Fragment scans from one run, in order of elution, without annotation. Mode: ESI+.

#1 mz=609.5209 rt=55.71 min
<productMz>145.1020 157.1002 171.1189 185.1013 199.1736 201.0898 203.1563 213.1545 267.2038 269.2766 271.2101 279.2365 285.2606 287.2705 305.2490 311.3297 313.2760 327.3833 355.1379 517.5595 535.5401 537.6165 551.5505 553.4539 573.5778 590.6267 591.6214 592.5911</productMz>
<relInt>5 5 7 7 6 6 6 5 7 17 5 100 11 12 47 10 5 6 12 13 8 6 6 13 10 31 94 7</relInt>

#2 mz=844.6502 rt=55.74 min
<productMz>146.9819 184.0735 185.0754 239.0010 331.1764 343.0627 357.3935 401.9505 416.4378 514.7645 635.6442 661.5458 723.8708 785.5311 826.5956 826.6639</productMz>
<relInt>16 100 6 6 5 5 5 5 5 5 5 14 6 14 5 5</relInt>

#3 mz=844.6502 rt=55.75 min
<productMz>659.6542 661.6938 757.2333 784.6196 785.6445 786.7542 826.8314</productMz>
<relInt>11 3 2 15 59 100 6</relInt>

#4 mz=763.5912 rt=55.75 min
<productMz>184.0227 185.0039 186.0162</productMz>
<relInt>100 34 20</relInt>

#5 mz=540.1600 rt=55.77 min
<productMz>147.0653 149.0449 149.0622 150.0434 151.0417 221.0842 223.0804 225.0605 281.0506 282.0518 283.0482 284.0488 285.0462 299.0605 300.0620 301.0587 302.0591 303.0556 328.9608 330.9601 343.0148 345.0129 346.9736 347.9735 348.9700 417.0360 418.0367 419.0326</productMz>
<relInt>19 61 15 16 55 11 12 9 25 28 100 28 38 21 21 80 31 34 15 11 11 12 25 17 21 17 13 39</relInt>

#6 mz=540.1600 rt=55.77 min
<productMz>281.0995 282.0880 283.1097 284.0796 285.0962 301.1382 506.2669 507.2107 521.6841 523.0923</productMz>
<relInt>4 3 13 3 4 2 3 39 17 100</relInt>

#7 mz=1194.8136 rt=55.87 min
<productMz>563.3066 619.3770 675.4547 727.7420 729.2981 731.5287 783.7902 785.2934 786.1049 787.5278 839.6509 840.3418 841.3787 842.1242 843.5522 895.9474 897.4111 899.6799 953.4184</productMz>
<relInt>27 27 44 4 81 63 6 100 5 12 3 7 87 3 12 4 45 13 12</relInt>

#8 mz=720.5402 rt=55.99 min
<productMz>183.9696 184.9550 577.6055 578.6444 579.5925</productMz>
<relInt>15 2 11 22 100</relInt>

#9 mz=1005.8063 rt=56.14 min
<productMz>127.9121 156.1426 177.8460 200.7919 261.0543 390.2459 440.4814 548.5751 566.5862 652.0562 661.6233 673.1960 961.1111</productMz>
<relInt>7 7 6 7 6 7 36 15 100 7 8 7 6</relInt>

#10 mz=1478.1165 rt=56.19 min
<productMz>577.9838 692.6532 694.0089 718.7667 719.8480 720.5974 730.7465 732.8865 733.6952 734.5514 745.7783 747.7083 760.6375 761.7556 775.9181 776.8169 786.7543 787.7379 801.0026 846.4264 943.8041 945.0057 1219.2687 1333.2336 1334.0679 1393.7764 1420.1340 1461.3014</productMz>
<relInt>4 4 4 83 100 4 6 15 11 8 5 16 63 61 14 5 9 17 5 7 6 9 4 21 16 5 6 6</relInt>

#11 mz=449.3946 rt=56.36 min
<productMz>99.0554 109.1027 123.0289 137.0720 141.0649 142.0729 149.0929 151.1004 165.1084 179.1250 184.1647 191.0316 212.2582 289.2188 290.2711 291.2253 309.3369 365.4090 389.3247 393.3281 395.4509 403.4832 407.4954 421.3867 430.4627 431.4744 432.4888 440.3805</productMz>
<relInt>7 4 4 4 13 11 4 5 4 4 27 4 5 8 13 15 13 4 4 4 6 6 4 5 7 100 6 4</relInt>

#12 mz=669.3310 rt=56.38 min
<productMz>277.2431 294.3640 295.2514 339.9804 650.3556 651.7110 652.3599</productMz>
<relInt>13 2 100 37 4 20 58</relInt>

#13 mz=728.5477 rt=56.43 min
<productMz>95.0853 109.1010 266.2841 267.2875 337.2739 338.2774 339.2854 363.2895 364.2924 365.2945 366.2665 710.5396</productMz>
<relInt>4 2 4 4 2 3 2 52 100 68 8 2</relInt>

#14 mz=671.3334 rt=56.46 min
<productMz>165.0977 277.2503 278.1510 295.2442 296.2599 297.3022 339.9949 341.0761 341.9714 652.3474 653.1378 653.7597 654.4111</productMz>
<relInt>4 11 4 86 31 36 14 7 34 2 10 22 100</relInt>

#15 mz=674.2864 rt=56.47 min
<productMz>296.3594 310.3468 311.3094 336.3392 353.3739 364.3181 378.1502 393.3517 441.3582 463.6761 531.7036 568.7802 581.8087 585.9091 586.8221 587.7879 613.6428 614.6610 615.6591 616.6378 627.6155 635.6710 638.8343 639.5538 640.8000 655.8705 656.7337 657.8288</productMz>
<relInt>16 6 11 8 5 100 5 5 5 5 5 5 4 5 6 7 10 14 4 4 12 5 5 11 10 26 66 22</relInt>

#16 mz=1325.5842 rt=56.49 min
<productMz>538.5396 553.4191 554.6334 643.6502 700.5978 730.6834 739.7789 756.9128 757.7322 758.8034 759.9752 760.6944 774.7607 786.6973 787.8712 788.8608 802.3511 809.7745 967.9948 1041.0524 1184.1340 1221.3384 1238.6664 1251.1515 1279.4828 1290.1803 1307.0247 1308.1833</productMz>
<relInt>8 7 7 14 8 8 10 9 12 29 25 100 9 85 10 11 7 11 11 7 8 9 11 7 9 10 7 68</relInt>

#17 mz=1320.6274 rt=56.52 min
<productMz>485.4974 529.8817 679.3104 704.6497 711.1547 733.7253 755.7584 782.7621 810.8245 843.6706 894.8531 919.2007 966.7078 970.7580 975.7848 1026.8761 1028.5387 1036.9037 1102.7278 1104.0912 1179.1066 1196.3060 1198.2043 1261.2228 1292.7372 1301.7052 1303.1390 1304.0262</productMz>
<relInt>30 46 30 35 31 27 25 29 74 28 27 27 35 44 43 46 34 30 36 27 57 43 44 72 40 74 100 71</relInt>

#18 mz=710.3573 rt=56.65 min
<productMz>241.2289 266.2527 267.2449 268.2807 269.2390 283.3468 353.4043 386.3255 437.5021 465.5651 479.4560 507.5381 535.6159 555.5963 563.6432 585.5771 586.5902 587.6506 589.6551 611.5969 650.6738 652.7800 653.8681 654.6674 667.5107 691.7020 692.6934 693.7166</productMz>
<relInt>5 68 44 7 5 9 5 5 12 11 10 14 15 5 14 15 9 6 4 7 5 9 15 8 100 29 41 24</relInt>

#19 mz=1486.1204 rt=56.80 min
<productMz>577.7142 627.4673 649.6127 682.7778 718.6587 732.7856 740.7227 741.9612 766.5424 768.7007 771.7534 782.9091 794.4417 833.5281 848.6709 882.9252 901.7692 951.7996 1126.6312 1158.0492 1296.3990 1336.9209 1427.2264 1451.0123</productMz>
<relInt>2 9 3 2 67 11 2 2 10 100 2 6 3 3 2 4 4 5 4 3 4 3 11 3</relInt>

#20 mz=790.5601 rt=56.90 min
<productMz>95.0853 97.1010 109.1011 120.9662 121.1012 123.1168 135.1169 145.9980 146.9819 164.0085 184.0734 185.0771 186.0779 265.2529 267.2685 339.2896 341.3051 352.2852 443.2534 461.2646 463.2224 605.5508 607.5049 627.5347 649.5172 667.5270 731.4996 747.4938</productMz>
<relInt>6 3 4 23 2 3 3 3 5 43 68 12 8 7 4 4 15 4 3 3 5 68 4 26 100 3 6 10</relInt>

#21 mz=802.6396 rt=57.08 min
<productMz>183.9716 184.9742 186.0472 387.3051 390.3102 413.2921 416.2811 442.3554 444.3960 464.3609 603.6217 617.6399 742.6486 743.5677 744.6406 759.5691 783.8785 784.6978</productMz>
<relInt>100 20 4 5 14 6 11 7 3 3 15 7 4 8 10 4 3 8</relInt>

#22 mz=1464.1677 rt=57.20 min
<productMz>718.6730 719.8760 720.6679 734.7413 744.6514 745.6332 746.6786 758.6621 903.7417 927.7180 1405.2130</productMz>
<relInt>7 10 100 12 72 8 10 12 4 9 6</relInt>

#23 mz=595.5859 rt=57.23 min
<productMz>105.9582 116.8864 121.9728 123.0937 124.8396 232.1424 251.8082 256.9777 264.2487 264.9759 281.2953 282.2792 291.2500 299.3058 339.0084 359.0135 537.5352 541.2167 541.2587 542.1566 545.4031 574.7966</productMz>
<relInt>4 3 3 3 3 3 3 4 3 4 53 87 3 100 4 4 20 3 3 4 4 4</relInt>

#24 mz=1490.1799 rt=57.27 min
<productMz>720.7180 744.6576 745.6978 746.6428 758.6285 759.6732 760.6813 770.6415 927.6743 928.6963 929.6947 1431.2102</productMz>
<relInt>5 72 37 100 12 5 11 4 8 3 5 5</relInt>

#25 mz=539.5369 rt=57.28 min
<productMz>239.8908 283.2542 284.2582 300.3277 301.2945 309.3686 310.3683 520.6192 521.5934</productMz>
<relInt>2 83 8 100 15 3 6 45 14</relInt>

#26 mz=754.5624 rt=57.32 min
<productMz>95.0853 109.1010 120.9661 121.1013 145.9974 146.9819 164.0083 184.0737 265.2515 266.2847 267.2877 364.2617 365.2656 366.2661 370.4007 384.4194 389.3052 390.3087 391.3115 429.2336 441.2362 447.2482 549.5417 591.5342 613.5164 695.4987 711.4942 754.5719</productMz>
<relInt>5 3 48 3 4 13 97 3 4 6 8 6 6 4 3 12 20 40 32 3 6 4 3 100 96 7 24 4</relInt>

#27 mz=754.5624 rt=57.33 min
<productMz>163.9285 266.2175 267.2506 268.2182 364.2732 365.2878 366.2721 384.4472 389.3230 390.3268 391.3229 591.6385 613.5863 631.6504 695.5828 711.5335 735.6929 736.6383</productMz>
<relInt>3 4 5 2 84 100 45 5 31 53 37 3 33 3 23 54 15 39</relInt>

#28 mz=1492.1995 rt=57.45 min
<productMz>744.7531 746.0745 746.7437 747.7009 748.7262 760.7523 929.7847 1433.2477</productMz>
<relInt>3 11 100 8 4 16 8 4</relInt>

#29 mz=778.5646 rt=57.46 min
<productMz>183.9876 292.2299 294.3609 295.3438 385.2805 386.2714 387.3546 389.3291 390.2819 392.2885 393.3172 394.2978 464.3459 465.3921 490.4022 563.6720 564.6110 637.6695 719.6406 734.5463 735.5268 748.4745 759.6638 760.6253</productMz>
<relInt>4 2 4 3 21 40 25 26 66 74 100 49 16 3 9 4 2 3 5 6 3 3 17 59</relInt>

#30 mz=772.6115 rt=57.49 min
<productMz>183.9575 184.9528 185.9893 504.3999 505.4044 506.3978 711.6319 712.6021 713.5714 729.5670</productMz>
<relInt>100 15 2 4 6 2 5 24 4 2</relInt>

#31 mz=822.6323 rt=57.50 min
<productMz>184.0302 185.0107 185.9895 639.6414 762.9269 763.6475</productMz>
<relInt>100 10 3 7 3 33</relInt>

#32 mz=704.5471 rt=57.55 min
<productMz>266.2612 267.2500 339.2831 340.2836 341.2876 364.2690 365.2650 366.2574 390.2405 391.2851 392.3018 563.5420 685.5908 686.5898</productMz>
<relInt>2 3 21 34 16 74 100 49 2 4 2 2 13 26</relInt>

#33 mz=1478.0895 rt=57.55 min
<productMz>385.1795 392.2803 504.4262 561.5777 702.5797 718.6517 720.5178 732.7251 734.8181 744.7616 745.7947 746.7183 747.7908 758.1252 758.8276 760.7396 775.3948 776.7260 877.8328 897.6321 929.7883 998.8628 1138.9730 1193.7750 1259.5839 1419.3876 1459.6879</productMz>
<relInt>4 18 3 8 19 18 4 71 4 18 5 100 4 2 5 22 6 61 4 3 11 6 3 7 3 7 7</relInt>

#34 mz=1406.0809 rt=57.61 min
<productMz>339.2946 340.3342 341.3101 364.2749 365.2978 366.3419 462.4112 463.2877 561.5950 562.6615 563.6671 684.6351 685.6453 686.6920 702.6222 703.6364 704.6321 924.8486 925.9073 926.9398</productMz>
<relInt>15 10 2 46 25 5 3 2 10 15 5 3 5 3 59 100 58 9 24 30</relInt>

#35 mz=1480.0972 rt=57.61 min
<productMz>364.3646 385.3277 392.2790 636.5624 637.5289 702.5264 703.6901 720.6497 732.7490 733.7816 734.6565 746.7271 747.8038 748.7102 760.5725 774.7817 776.1278 776.7653 777.6705 778.5754 901.5035 916.7679 917.8794 929.5521 1000.8363 1318.8735 1333.9803 1334.9838</productMz>
<relInt>12 17 25 20 23 14 16 70 30 19 65 100 66 34 70 14 15 31 72 52 16 14 32 16 23 12 79 14</relInt>

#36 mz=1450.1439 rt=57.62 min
<productMz>724.7124 746.6690 747.6652 748.6738 769.9557 969.8462 970.9996</productMz>
<relInt>4 57 100 74 2 2 6</relInt>

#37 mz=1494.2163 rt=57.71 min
<productMz>746.7709 747.7287 748.7020 760.7639 761.7242 762.7255 929.7410 930.8069 931.7687 1435.2400</productMz>
<relInt>60 100 58 10 15 9 4 8 6 6</relInt>

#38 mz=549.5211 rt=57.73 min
<productMz>125.1007 215.1671 223.1823 241.1889 265.3226 279.1544 281.3465 282.3008 283.3368 293.3565 294.3209 295.3224 297.2769 299.3615 309.3583 311.3662 337.3260 339.3767 351.3697 381.3768 441.5302 459.5612 475.5673 477.5425 493.3006 495.5514 530.6650 531.6133</productMz>
<relInt>2 2 2 3 2 8 26 6 5 27 5 2 4 7 3 13 2 5 2 3 6 77 4 100 10 22 3 11</relInt>

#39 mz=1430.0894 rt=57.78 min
<productMz>339.2473 364.2081 390.2615 462.3408 561.5477 587.5416 684.5991 701.9652 702.5808 710.5914 728.5273 950.1818 950.8389</productMz>
<relInt>17 18 35 4 10 13 3 5 51 5 100 5 36</relInt>

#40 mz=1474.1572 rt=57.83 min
<productMz>524.4150 603.7169 630.7809 631.7526 685.7268 695.6802 744.5601 746.5979 747.5236 770.4913 772.6199 795.9072 854.4283 865.5378 875.6890 912.8417 927.4973 969.0292 994.9966 1022.5994 1268.1030 1309.0287 1342.0586 1415.1592 1456.3035</productMz>
<relInt>6 3 5 5 6 4 7 85 10 20 100 4 2 4 4 3 4 9 35 5 3 7 2 8 5</relInt>

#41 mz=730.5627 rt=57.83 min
<productMz>95.0852 97.1008 109.1008 111.1172 121.1006 125.0001 135.1170 136.1203 149.1326 184.0732 216.8145 265.2510 266.2556 292.2996 293.3032 294.3055 311.3105 339.2896 340.2928 341.2957 390.2735 391.2801 392.2815 440.4732 574.3475 670.2301</productMz>
<relInt>5 4 5 4 4 2 4 4 3 77 2 3 4 8 10 5 2 58 100 56 5 15 5 2 2 3</relInt>

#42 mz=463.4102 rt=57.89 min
<productMz>109.1321 111.0732 123.0470 124.9222 127.0858 151.1766 179.1269 191.2125 192.2061 199.1226 226.2869 249.2285 253.2513 265.2579 267.2441 296.3641 303.2063 321.3669 336.3343 402.4651 403.4260 404.4185 419.3100 420.3517 421.4033 427.4928 445.4897 446.3231</productMz>
<relInt>3 5 9 6 3 16 4 4 3 3 13 3 3 3 3 6 3 3 3 3 9 5 17 17 4 15 100 15</relInt>

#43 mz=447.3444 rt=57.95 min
<productMz>85.0716 99.0504 141.0667 148.9991 167.0056 287.3401 289.1391 307.2204</productMz>
<relInt>28 25 85 13 3 2 100 42</relInt>

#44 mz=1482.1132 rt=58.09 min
<productMz>362.3486 611.3123 698.4466 719.8088 720.7154 721.8052 722.7217 729.6516 734.7993 735.6608 736.6810 746.8920 747.7527 748.6775 753.7230 754.8217 760.8285 761.7345 762.7203 809.3099 945.8171 970.8644 1002.4167 1040.9591 1321.2019 1334.9652 1336.0632 1451.9314</productMz>
<relInt>14 18 10 15 100 10 25 19 17 29 24 33 51 25 30 32 16 14 97 12 17 19 24 11 13 25 54 13</relInt>

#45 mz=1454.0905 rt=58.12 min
<productMz>339.2857 361.2741 364.2694 392.3042 561.5818 611.5964 702.0106 702.6293 734.6552 752.5612 953.0117 974.8311</productMz>
<relInt>4 9 11 32 7 10 4 32 5 100 16 14</relInt>

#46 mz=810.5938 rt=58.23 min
<productMz>146.9819 184.0734 265.2527 467.2539 605.5513 606.5541 627.5326 628.5359 751.5251 752.5294 810.5991</productMz>
<relInt>100 43 2 5 47 11 75 18 24 6 9</relInt>

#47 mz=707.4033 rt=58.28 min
<productMz>184.0085 322.0388 333.3797 351.3843 371.1013 583.6245 587.5944 609.6314 688.7003 689.8256 690.5093</productMz>
<relInt>4 34 30 100 3 3 2 5 2 14 27</relInt>

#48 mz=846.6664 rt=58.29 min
<productMz>124.9997 146.9819 184.0733 283.2611 309.2775 641.5816 663.5613 787.5511</productMz>
<relInt>3 6 100 3 3 3 7 13</relInt>

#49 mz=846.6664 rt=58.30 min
<productMz>183.9774 283.3252 309.2495 661.7986 663.6492 705.8044 723.6390 786.6091 787.6575 788.6907 828.9504</productMz>
<relInt>13 3 3 34 3 3 4 17 100 63 3</relInt>

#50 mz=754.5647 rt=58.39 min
<productMz>361.2986 362.3245 363.3090 365.3379 390.3300 392.3687 393.3410 394.3190 416.3460 418.3511 613.6349 629.6169 695.5543 735.6799 736.6537</productMz>
<relInt>11 18 11 4 11 45 66 34 3 3 100 3 6 5 20</relInt>

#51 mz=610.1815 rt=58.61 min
<productMz>147.0657 149.0450 221.0846 225.0430 239.0952 266.9992 281.0514 285.0099 299.0617 326.9658 344.9767 355.0700 400.9846 415.0372 418.9954 489.0555</productMz>
<relInt>4 14 31 2 10 10 19 22 14 3 4 100 15 10 5 2</relInt>

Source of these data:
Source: Homo sapiens
Instrument: LTQ Orbitrap Velos
Sample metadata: treatment: MERS-CoV expressing RFP infection; method: lipidomics, positive mode; material: Calu-3 2B4 cells; time: 18 hours
Dataset: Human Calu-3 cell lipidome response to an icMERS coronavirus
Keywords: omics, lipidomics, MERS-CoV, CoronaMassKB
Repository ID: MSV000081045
